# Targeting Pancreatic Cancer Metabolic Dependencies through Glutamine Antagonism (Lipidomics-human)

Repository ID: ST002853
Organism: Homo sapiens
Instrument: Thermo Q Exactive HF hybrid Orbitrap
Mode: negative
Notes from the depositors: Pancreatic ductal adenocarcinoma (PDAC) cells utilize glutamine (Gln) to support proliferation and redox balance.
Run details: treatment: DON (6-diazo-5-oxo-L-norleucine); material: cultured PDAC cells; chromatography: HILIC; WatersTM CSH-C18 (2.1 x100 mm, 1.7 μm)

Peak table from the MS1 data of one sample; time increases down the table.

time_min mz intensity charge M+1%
9.82 164.938 2.0e4 - -
9.84 114.937 5.4e4 - -
9.84 361.006 3.4e4 - -
9.84 170.996 3.0e4 - -
9.84 116.905 2.2e4 - -
9.86 96.976 8.3e4 - -
9.86 242.051 5.9e4 - -
9.86 165.018 4.5e4 - -
9.86 366.107 4.0e4 - -
9.86 278.980 3.6e4 - -
9.88 113.023 1.3e5 1 3
9.88 125.898 9.6e4 - -
9.88 143.034 2.0e4 - -
9.91 164.038 9.1e4 - -
9.91 85.028 7.4e4 - -
9.91 383.113 2.0e4 - -
9.93 197.851 1.3e5 - -
9.93 320.091 2.6e4 - -
9.93 180.957 2.0e4 - -
9.95 195.854 8.8e4 - -
9.95 216.035 8.0e4 - -
9.95 153.003 3.7e4 - -
9.95 199.849 3.0e4 - -
9.95 215.089 2.9e4 - -
9.95 161.044 2.8e4 - -
9.95 119.942 2.6e4 - -
9.95 242.949 2.4e4 - -
9.98 77.768 5.1e4 - -
9.98 77.734 3.5e4 - -
9.98 222.914 3.3e4 - -
9.98 127.896 2.8e4 - -
9.98 150.936 2.2e4 - -
10.00 121.517 6.6e4 - -
10.00 77.769 4.3e4 - -
10.00 255.821 3.7e4 - -
10.00 150.869 3.4e4 - -
10.00 121.539 3.1e4 - -
10.00 157.123 2.4e4 - -
10.00 76.957 2.2e4 - -
10.00 188.954 2.0e4 - -
10.00 190.918 1.9e4 - -
10.03 121.474 7.9e4 - -
10.03 77.746 6.4e4 - -
10.03 77.746 6.3e4 - -
10.03 77.780 4.7e4 - -
10.03 257.818 3.6e4 - -
10.03 121.513 2.8e4 - -
10.03 218.032 2.8e4 - -
10.03 77.722 2.5e4 - -
10.05 171.830 1.3e5 - -
10.05 174.868 1.3e5 - -
10.05 134.921 1.2e5 - -
10.05 121.518 7.1e4 - -
10.05 129.018 6.3e4 - -
10.05 121.495 5.9e4 - -
10.05 121.451 4.2e4 - -
10.05 100.985 2.5e4 - -
10.05 116.958 2.3e4 - -
10.05 77.757 2.1e4 - -
10.07 199.804 9.7e4 - -
10.07 177.902 2.3e4 - -
10.09 121.519 9.9e4 - -
10.09 77.746 6.6e4 - -
10.09 136.919 6.6e4 - -
10.09 121.542 4.8e4 - -
10.09 121.454 4.6e4 - -
10.09 94.991 3.4e4 - -
10.09 178.825 3.0e4 - -
10.09 121.530 2.5e4 - -
10.09 180.913 2.4e4 - -
10.09 196.810 2.1e4 - -
10.12 77.747 7.2e4 - -
10.12 108.936 7.0e4 - -
10.12 220.775 4.9e4 - -
10.12 138.889 3.5e4 - -
10.12 152.870 2.8e4 - -
10.12 77.773 2.6e4 - -
10.12 154.868 2.5e4 - -
10.12 248.972 2.3e4 - -
10.12 77.763 2.2e4 - -
10.12 166.927 2.2e4 - -
10.12 93.483 2.1e4 - -
10.14 176.828 1.1e5 - -
10.14 77.769 1.1e5 - -
10.14 121.496 8.1e4 - -
10.14 77.780 6.5e4 - -
10.14 121.540 6.0e4 - -
10.14 162.838 6.0e4 - -
10.14 114.055 5.3e4 - -
10.14 176.783 5.2e4 - -
10.14 159.843 4.9e4 - -
10.14 76.990 2.8e4 - -
10.14 121.506 2.7e4 - -
10.14 146.023 2.3e4 - -
10.16 121.474 1.2e5 - -
10.16 156.910 1.1e5 - -
10.16 78.918 8.1e4 - -
10.16 121.451 6.7e4 - -
10.16 161.841 4.5e4 - -
10.16 319.007 3.9e4 - -
10.16 177.824 3.0e4 - -
10.16 485.806 3.0e4 - -
10.16 77.791 2.7e4 - -
10.16 77.723 2.7e4 - -
10.16 96.951 2.7e4 - -
10.16 486.164 2.6e4 - -
10.16 121.563 2.2e4 - -
10.16 77.803 2.2e4 - -
10.16 173.788 2.0e4 - -
10.16 321.048 1.9e4 - -
10.18 106.040 1.2e5 - -
10.18 77.746 1.1e5 - -
10.18 77.769 1.1e5 - -
10.18 130.916 8.1e4 - -
10.18 80.915 8.1e4 - -
10.18 128.918 7.0e4 - -
10.18 485.987 6.5e4 - -
10.18 184.926 6.1e4 - -
10.18 319.005 4.8e4 - -
10.18 227.200 4.2e4 - -
10.18 164.838 3.7e4 - -
10.18 77.766 3.7e4 - -
10.18 74.961 3.6e4 - -
10.18 77.724 3.3e4 - -
10.18 155.875 3.3e4 - -
10.18 121.470 3.1e4 - -
10.18 164.071 3.0e4 - -
10.18 77.750 2.8e4 - -
10.18 163.838 2.6e4 - -
10.18 77.773 2.5e4 - -
10.18 121.479 2.2e4 - -
10.18 121.503 2.2e4 - -
10.18 143.106 2.1e4 - -
10.18 77.733 2.1e4 - -
10.21 276.931 1.2e5 - -
10.21 336.897 1.1e5 1 26
10.21 121.496 8.7e4 - -
10.21 77.735 7.4e4 - -
10.21 77.780 7.1e4 - -
10.21 290.087 6.6e4 - -
10.21 162.840 5.1e4 - -
10.21 282.032 4.2e4 - -
10.21 287.910 4.2e4 - -
10.21 77.724 3.9e4 - -
10.21 224.810 3.9e4 - -
10.21 256.235 3.6e4 - -
10.21 486.158 3.3e4 - -
10.21 380.904 3.1e4 - -
10.21 110.933 3.1e4 - -
10.21 197.957 3.0e4 - -
10.21 77.758 2.7e4 - -
10.21 231.903 2.6e4 - -
10.21 334.877 2.4e4 - -
10.21 77.763 2.2e4 - -
10.21 157.943 2.1e4 - -
10.21 164.835 1.9e4 - -
10.24 148.862 1.3e5 - -
10.24 121.518 1.3e5 - -
10.24 121.474 1.3e5 - -
10.24 259.058 9.5e4 - -
10.24 132.857 8.8e4 - -
10.24 110.925 7.4e4 - -
10.24 232.900 7.1e4 - -
10.24 209.933 7.1e4 - -
10.24 121.541 6.8e4 - -
10.24 262.783 6.7e4 - -
10.24 260.917 6.6e4 - -
10.24 241.058 6.3e4 - -
10.24 256.766 5.3e4 - -
10.24 204.824 5.1e4 - -
10.24 260.786 5.1e4 - -
10.24 335.901 4.8e4 - -
10.24 234.930 4.5e4 - -
10.24 361.005 4.5e4 - -
10.24 248.053 4.1e4 - -
10.24 252.940 3.9e4 - -
10.24 136.897 3.7e4 - -
10.24 121.507 3.6e4 - -
10.24 275.934 3.6e4 - -
10.24 77.774 3.5e4 - -
10.24 268.800 3.4e4 - -
10.24 406.901 3.2e4 - -
10.24 346.890 3.1e4 - -
10.24 268.900 3.0e4 - -
10.24 96.951 2.9e4 - -
10.24 211.930 2.9e4 - -
10.24 234.921 2.8e4 - -
10.24 254.769 2.7e4 - -
10.24 121.529 2.6e4 - -
10.24 184.893 2.5e4 - -
10.24 150.885 2.5e4 - -
10.24 321.002 2.5e4 - -
10.24 396.865 2.5e4 - -
10.24 199.953 2.4e4 - -
10.24 289.907 2.4e4 - -
10.24 96.985 2.4e4 - -
10.24 206.821 2.3e4 - -
10.24 245.043 2.3e4 - -
10.24 245.077 2.2e4 - -
10.24 284.048 2.2e4 - -
